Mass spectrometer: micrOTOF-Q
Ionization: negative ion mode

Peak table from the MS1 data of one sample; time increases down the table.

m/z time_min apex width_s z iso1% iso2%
717.838 18.99 1.7e2 3 - - -
764.862 18.99 6.3e2 2 - - -
426.911 18.99 5.9e2 2 - - -
826.823 18.99 5.6e2 2 - - -
462.877 18.99 5.5e2 4 - - -
476.922 18.99 5.5e2 3 - - -
583.880 18.99 5.1e2 2 - - -
159.980 18.99 3.7e2 2 - - -
752.827 18.99 3.3e2 3 - - -
944.806 18.99 3.1e2 3 - - -
856.818 18.99 2.8e2 3 - - -
871.813 18.99 2.5e2 2 - - -
568.904 18.99 2.4e2 2 - - -
828.809 18.99 2.2e2 3 - - -
848.825 19.00 8.4e2 3 - - -
622.855 19.00 7.4e2 3 1 37 -
418.892 19.00 7.1e2 3 - - -
486.883 19.00 6.4e2 2 - - -
690.844 19.00 5.8e2 3 - - -
598.866 19.00 4.9e2 2 - - -
728.821 19.00 4.8e2 2 - - -
592.847 19.00 4.6e2 3 - - -
978.786 19.00 4.3e2 2 - - -
722.806 19.00 3.8e2 2 - - -
802.828 19.00 3.1e2 3 - - -
191.945 19.00 2.8e2 5 - - -
932.781 19.00 2.4e2 2 - - -
562.888 19.00 2.3e2 2 - - -
616.836 19.00 2.2e2 2 - - -
714.838 19.00 1.8e2 3 - - -
554.870 19.01 8.0e2 2 - - -
842.812 19.01 6.2e2 3 - - -
784.811 19.01 3.5e2 2 - - -
798.802 19.01 2.6e2 3 - - -
496.888 19.01 2.6e2 3 - - -
1003.766 19.01 2.0e2 3 - - -
910.794 19.01 4.2e2 2 - - -
357.926 19.01 4.0e2 3 - - -
311.162 19.01 2.8e2 3 - - -
395.890 19.01 2.6e2 2 - - -
